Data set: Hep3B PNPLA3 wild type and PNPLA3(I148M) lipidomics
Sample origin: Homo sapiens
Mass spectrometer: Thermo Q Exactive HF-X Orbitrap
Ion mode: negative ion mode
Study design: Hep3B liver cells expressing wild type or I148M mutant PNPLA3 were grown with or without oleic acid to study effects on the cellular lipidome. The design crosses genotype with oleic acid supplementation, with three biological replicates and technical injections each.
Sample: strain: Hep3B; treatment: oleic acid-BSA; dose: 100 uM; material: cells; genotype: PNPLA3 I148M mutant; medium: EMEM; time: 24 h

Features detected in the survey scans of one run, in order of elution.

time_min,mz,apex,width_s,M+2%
11.71,904.534,5.6e4,13,-
11.71,462.322,4.8e4,4,-
11.72,777.634,2.3e5,57,-
11.72,814.501,9.6e4,9,-
11.72,932.518,6.3e4,6,-
11.72,302.832,5.9e4,17,-
11.72,890.589,5.6e4,7,-
11.73,1522.095,6.0e4,6,-
11.73,297.162,5.6e4,8,-
11.75,1517.142,1.1e5,7,-
11.75,1589.149,6.9e4,7,-
11.75,796.641,6.6e4,15,-
11.75,705.527,5.6e4,13,-
11.75,815.562,5.0e4,5,-
11.76,734.535,1.3e5,10,-
11.76,1530.147,7.4e4,4,-
11.78,229.144,5.2e4,6,-
11.79,1550.210,2.7e5,9,48
11.79,927.563,1.8e5,10,-
11.79,1581.181,1.4e5,11,56
11.79,1563.132,8.8e4,14,-
11.79,239.059,5.6e4,10,-
11.79,233.930,5.4e4,16,-
11.81,825.549,1.8e5,14,-
11.81,1555.164,1.2e5,10,50
11.81,787.572,1.0e5,11,-
11.81,881.565,7.8e4,10,-
11.81,758.579,7.0e4,8,-
11.81,1612.148,7.0e4,15,-
11.82,933.579,2.5e5,13,-
11.82,795.590,1.2e5,20,-
11.82,736.583,9.9e4,23,-
11.82,485.000,8.2e4,55,-
11.82,1529.146,7.8e4,9,-
11.82,1618.196,6.4e4,5,-
11.84,797.519,1.9e5,5,-
11.84,804.210,1.4e5,11,-
11.84,911.584,1.0e5,11,-
11.84,995.549,9.6e4,13,-
11.84,1539.133,9.4e4,10,-
11.84,805.227,7.3e4,9,-
11.84,1549.114,6.7e4,5,-
11.85,824.545,3.2e5,15,-
11.85,1543.164,2.2e5,10,40
11.85,676.492,1.6e5,8,-
11.85,791.083,1.2e5,11,-
11.85,797.081,4.1e4,6,-
11.87,650.498,2.8e5,7,-
11.87,899.566,1.4e5,9,-
11.87,1001.565,8.4e4,11,-
11.87,797.469,6.3e4,6,-
11.87,852.625,6.3e4,11,-
11.88,904.608,1.1e5,15,-
11.88,926.536,8.8e4,13,-
11.88,1562.125,5.7e4,14,-
11.88,527.467,5.6e4,38,-
11.90,862.597,1.1e5,23,-
11.90,798.029,9.4e4,7,-
11.90,920.564,6.6e4,8,-
11.90,845.531,6.3e4,11,-
11.90,264.934,5.1e4,6,-
11.91,1099.272,1.3e5,11,-
11.91,223.028,1.1e5,12,-
11.91,1493.128,7.7e4,17,-
11.91,797.202,7.0e4,5,-
11.92,708.546,2.4e5,8,-
11.92,1100.272,1.6e5,10,72
11.92,794.571,1.3e5,17,-
11.92,920.518,7.4e4,12,-
11.92,1518.132,6.7e4,8,-
11.92,581.137,4.1e4,9,-
11.94,1574.130,7.4e4,14,-
11.94,1510.085,5.8e4,8,-
11.95,875.567,2.9e5,6,21
11.95,850.558,2.6e5,14,-
11.95,439.416,1.8e5,62,-
11.95,511.473,7.1e4,25,-
11.95,1524.097,5.9e4,5,-
11.95,771.499,5.8e4,10,-
11.95,215.128,4.5e4,9,-
11.97,849.550,2.7e5,6,-
11.97,922.579,1.8e5,35,-
11.97,672.498,1.5e5,10,-
11.97,851.628,8.0e4,14,-
11.98,810.567,3.4e5,15,18
11.98,756.555,1.4e5,21,-
11.98,1512.097,1.1e5,13,-
11.98,1550.110,5.5e4,7,-
11.98,1640.171,5.2e4,3,-
11.98,1576.130,5.0e4,6,-
11.98,407.168,4.1e4,12,-
12.00,770.495,8.8e4,10,-
12.00,863.600,5.2e4,13,-
12.00,845.534,4.1e4,5,-
12.01,955.553,3.4e5,6,16
12.01,425.400,1.6e5,46,-
12.01,894.482,1.1e5,10,-
12.01,900.498,1.1e5,10,-
12.01,1519.141,7.9e4,10,-
12.01,302.828,6.3e4,8,-
12.01,748.616,4.8e4,9,-
12.03,762.601,2.0e5,26,-
12.03,440.419,7.3e4,23,-
12.03,1511.086,6.0e4,9,-
12.03,1600.145,4.8e4,9,-
12.03,673.502,4.4e4,4,-
12.03,747.526,4.3e4,7,-
12.04,1532.068,8.4e4,7,91
12.04,1539.117,8.3e4,3,-
12.04,880.524,6.7e4,7,-
12.06,884.565,2.5e5,27,-
12.06,819.587,2.0e5,19,-
12.06,923.582,1.0e5,22,-
12.06,742.632,8.4e4,31,-
12.06,903.517,7.5e4,6,-
12.06,829.534,7.0e4,10,-
12.06,772.762,5.9e4,4,-
12.06,946.535,5.9e4,7,-
12.06,297.243,4.4e4,9,-
12.07,222.878,2.0e5,5,-
12.07,233.930,2.0e5,3,-
12.07,216.879,1.3e5,3,-
12.07,219.878,1.1e5,6,-
12.07,757.560,8.9e4,13,-
12.07,454.435,6.5e4,29,-
12.07,313.239,5.6e4,31,-
12.08,1538.115,6.9e4,22,-
12.08,858.483,5.6e4,10,-
12.10,796.512,3.2e5,9,-
12.10,825.634,2.7e5,10,-
12.10,760.550,1.5e5,24,-
12.10,848.544,1.5e5,6,-
12.10,864.499,6.7e4,17,-
12.10,474.286,6.0e4,21,-
12.10,868.600,4.3e4,4,-
12.11,1304.051,6.6e4,6,-
12.11,482.336,6.3e4,24,-
12.11,860.544,5.8e4,21,-
12.11,227.092,4.4e4,25,-
12.13,214.416,1.5e5,22,-
12.13,221.154,7.3e4,40,-
12.13,626.537,6.3e4,7,-
12.13,295.228,4.3e4,23,-
12.14,757.647,3.4e5,10,-
12.14,736.551,2.0e5,17,-
12.14,214.135,1.7e5,63,-
12.14,650.434,1.2e5,6,-
12.14,846.528,8.6e4,10,-
12.14,952.551,8.4e4,12,-
12.14,297.162,5.8e4,11,-
12.14,226.966,5.4e4,38,-
12.16,696.488,2.6e5,9,-
12.16,241.996,1.0e5,8,-
12.16,863.602,8.4e4,7,-
12.16,650.193,7.9e4,4,-
12.16,816.509,7.7e4,7,-
12.16,1290.034,6.9e4,5,-
12.16,499.435,5.7e4,28,-
12.16,841.624,5.4e4,17,-
12.17,668.548,2.8e5,10,-
12.17,453.431,1.6e5,54,-
12.17,578.436,1.3e5,5,-
12.17,586.628,1.3e5,5,-
12.17,737.678,9.5e4,8,-
12.17,582.782,8.1e4,5,-
12.17,608.507,6.9e4,7,-
12.17,583.254,6.9e4,4,-
12.17,587.643,6.8e4,4,-
12.17,621.522,6.6e4,10,-
12.19,861.550,2.3e5,7,-
12.19,934.647,1.6e5,9,-
12.19,888.498,9.8e4,9,-
12.19,939.596,9.2e4,4,-
12.19,882.482,7.8e4,5,-
12.19,294.179,7.4e4,40,-
12.19,715.612,7.3e4,31,-
12.19,773.534,6.1e4,8,-
12.19,816.519,5.6e4,6,-
12.20,299.919,3.1e5,15,-
12.20,233.930,2.5e5,4,-
12.20,232.931,1.8e5,4,-
12.20,1122.714,1.4e5,5,-
12.20,220.877,8.5e4,9,-
12.20,1275.794,7.2e4,6,-
12.20,886.556,7.1e4,14,-
12.20,219.878,7.0e4,16,-
12.20,782.496,5.6e4,10,-
12.20,297.243,5.5e4,6,-
12.20,202.928,5.1e4,12,-
12.20,311.223,4.7e4,18,-
12.21,570.510,1.4e5,8,-
12.21,805.666,1.0e5,9,-
12.21,638.498,9.5e4,6,-
12.21,495.478,8.3e4,46,-
12.21,735.519,7.4e4,5,-
12.21,897.502,6.9e4,18,-
12.21,440.419,5.9e4,18,-
12.21,204.940,4.4e4,5,-
12.21,934.585,3.8e4,7,-
12.23,800.546,2.7e5,17,-
12.23,862.558,2.0e5,11,-
12.23,211.097,5.3e4,15,-
12.23,842.518,4.9e4,5,-
12.24,880.532,1.5e5,10,-
12.26,896.498,1.2e5,8,-
12.26,859.590,9.9e4,24,-
12.26,926.534,4.7e4,9,-
12.26,990.567,4.3e4,13,-
12.26,482.466,4.2e4,6,-
12.26,359.071,3.9e4,12,-
12.26,1038.488,3.9e4,9,-
12.26,657.474,3.8e4,11,-
12.27,212.979,3.1e5,60,-
12.27,763.602,1.7e5,18,-
12.27,902.515,1.6e5,13,21
12.27,964.485,7.8e4,6,-
12.27,970.502,7.5e4,11,-
12.27,967.553,6.9e4,6,-
12.27,661.482,6.9e4,12,-
12.27,384.935,6.4e4,14,-
12.27,509.494,5.7e4,25,-
12.27,1032.472,4.2e4,9,-
12.29,826.636,1.6e5,11,-
12.29,795.588,5.9e4,12,-
12.29,232.986,4.8e4,13,-
12.29,930.623,4.4e4,13,-
12.29,845.535,4.1e4,9,-
12.30,226.978,2.6e5,15,-
12.30,769.575,1.2e5,13,-
12.30,407.169,6.6e4,17,-
12.30,264.934,6.0e4,10,-
12.30,228.906,5.3e4,18,-
12.32,271.016,1.1e5,12,-
12.33,764.549,8.7e4,7,-
12.33,902.602,4.7e4,5,-
12.35,815.604,2.4e5,35,-
12.35,242.943,1.8e5,28,-
12.35,212.910,5.1e4,17,-
12.35,755.485,5.0e4,10,-
12.35,316.948,4.6e4,15,-
12.36,329.033,1.3e5,15,-
12.38,698.514,9.3e4,11,-
12.38,799.549,6.7e4,11,-
12.38,310.931,5.9e4,11,-
12.39,248.973,2.0e5,61,-
12.39,300.096,8.3e4,23,-
12.41,864.573,1.3e5,6,-
12.41,598.497,5.7e4,9,-
12.42,812.582,3.3e5,12,-
12.42,786.566,8.5e4,19,-
12.42,911.572,8.4e4,5,-
12.42,1207.768,7.0e4,4,-
12.42,979.561,4.3e4,4,-
12.43,762.566,3.2e5,10,-
12.43,948.594,1.5e5,4,-
12.43,724.529,9.9e4,5,-
12.43,972.595,6.1e4,4,-
12.43,905.559,5.1e4,4,-
12.45,483.441,1.1e5,4,-
12.47,908.520,2.9e5,4,-
12.47,1509.158,2.7e5,4,-
12.48,801.614,2.5e5,4,-
12.48,717.528,2.3e5,4,-
12.49,804.436,3.1e5,4,-
12.49,1606.124,2.8e5,6,-
12.54,935.537,3.5e5,13,-
12.55,201.400,3.5e5,11,-
12.57,822.564,2.6e5,20,-
12.57,940.551,2.2e5,10,-
12.59,816.512,2.7e5,4,-
12.61,302.832,3.1e5,16,-
12.64,744.516,3.7e5,5,-
12.65,1658.155,3.7e5,11,-
12.65,858.527,3.6e5,6,-
12.65,692.513,2.9e5,9,-
12.68,961.552,3.1e5,16,-
12.68,207.904,2.8e5,16,-
12.68,937.610,2.5e5,4,-
12.70,207.899,3.1e5,17,-
12.72,830.792,3.5e5,8,-
12.72,1686.178,3.2e5,5,-
12.72,847.583,3.1e5,13,-
12.72,835.605,2.7e5,5,-
12.72,1617.062,2.5e5,5,-
12.72,803.565,2.3e5,9,-
12.75,786.525,3.1e5,7,-
12.75,830.395,2.6e5,8,-
12.75,806.628,2.3e5,4,-
12.77,716.165,3.0e5,7,-
12.77,302.828,2.8e5,7,-
12.78,1570.102,2.9e5,7,-
12.78,914.553,2.8e5,6,-
12.78,235.926,2.3e5,12,-
12.81,944.573,2.7e5,11,-
12.84,813.547,3.4e5,7,-
12.88,1597.117,2.6e5,7,-
12.90,901.581,3.3e5,6,-
12.91,281.249,3.3e5,10,-
12.93,1579.151,3.0e5,6,-
12.93,302.832,2.6e5,15,-
12.94,781.559,2.3e5,18,-
12.94,710.649,2.0e5,17,-
12.97,764.533,2.6e5,6,-
12.97,854.544,2.0e5,6,-
12.98,1532.077,3.6e5,9,-
13.00,1577.136,2.1e5,8,-
13.01,709.647,3.5e5,34,-
13.01,1574.134,2.3e5,12,-
13.01,813.554,2.1e5,6,-
13.01,1583.104,2.0e5,9,-
13.01,481.332,1.8e5,18,-
13.03,773.775,3.5e5,6,-
13.03,761.384,3.0e5,8,-
13.04,747.617,3.6e5,6,-
13.04,850.500,3.0e5,5,-
13.04,701.514,2.2e5,7,-
13.06,1562.106,3.3e5,8,-
13.06,664.514,2.6e5,6,-
13.07,801.565,2.8e5,6,-
13.07,1484.071,2.2e5,9,-
13.08,214.406,2.8e5,6,-
13.10,903.517,1.7e5,5,-
13.10,652.513,1.4e5,4,-
13.10,775.595,1.3e5,9,-
13.11,784.512,2.2e5,9,-
13.11,827.565,1.5e5,9,-
13.11,473.282,1.5e5,15,-
13.13,1616.183,1.3e5,11,-
13.13,727.647,1.2e5,11,-
13.13,1597.119,7.2e4,13,-
13.14,777.611,3.2e5,11,-
13.14,873.567,3.1e5,26,-
13.14,704.522,1.8e5,14,-
13.14,1327.811,1.2e5,8,-
13.14,1591.170,1.2e5,12,-
13.14,808.586,9.2e4,10,-
13.16,826.560,3.0e5,13,-
13.16,837.612,7.6e4,17,-
13.16,928.529,7.5e4,7,-
13.17,857.534,1.5e5,14,-
13.17,764.530,8.3e4,11,-
13.17,805.625,6.5e4,13,-
13.17,898.506,6.1e4,7,-
13.17,854.544,5.7e4,5,-
13.17,906.538,5.3e4,4,-
13.17,827.505,4.7e4,12,-
13.17,1045.859,4.5e4,3,-
13.17,1598.127,4.3e4,7,-
13.19,828.574,1.7e5,31,-
13.19,830.664,9.5e4,11,-
13.19,914.553,7.3e4,11,-
13.19,847.585,5.9e4,19,-
13.19,302.831,5.1e4,14,-
13.19,1570.101,5.0e4,5,-
13.19,804.991,4.5e4,8,-
13.20,830.685,1.6e5,16,-
13.20,838.597,1.4e5,18,-
13.20,924.594,1.3e5,44,-
13.20,961.553,7.9e4,22,-
13.20,1618.189,5.9e4,5,-
13.22,900.584,1.8e5,22,-
13.22,940.549,1.3e5,29,-
13.22,967.569,1.1e5,26,-
13.22,934.534,9.2e4,21,-
13.23,873.500,1.3e5,13,-
13.23,940.486,1.1e5,12,-
13.23,820.564,6.8e4,7,-
13.23,715.613,6.2e4,37,-
13.23,907.625,6.0e4,12,-
13.23,742.179,5.4e4,7,-
13.23,1504.123,4.2e4,4,-
13.24,1379.840,3.6e5,7,45
13.24,853.644,1.8e5,17,-
13.24,960.550,1.5e5,26,-
13.24,746.553,9.5e4,11,-
13.24,454.435,8.5e4,15,-
13.24,798.527,8.1e4,11,-
13.24,863.564,7.0e4,8,-
13.24,1028.537,6.9e4,22,-
13.24,1008.472,6.1e4,12,-
13.24,742.637,5.5e4,6,-
13.24,816.608,4.9e4,11,-
13.24,868.608,4.8e4,22,-
13.24,426.403,4.7e4,18,-
13.24,924.510,4.5e4,9,-
13.26,732.546,2.0e5,11,-
13.26,750.544,1.7e5,8,-
13.26,742.619,1.6e5,11,-
13.26,742.600,1.0e5,6,-
13.26,1486.084,9.6e4,5,-
13.26,946.501,8.8e4,12,-
13.26,812.585,7.5e4,18,-
13.26,248.952,5.0e4,4,-
13.26,918.556,4.6e4,12,-
13.26,736.678,4.5e4,12,-
13.26,810.571,4.3e4,9,-
13.26,1035.557,4.3e4,27,-
13.26,804.155,4.0e4,15,-
13.26,1030.875,3.8e4,14,-
13.27,878.514,3.2e5,12,-
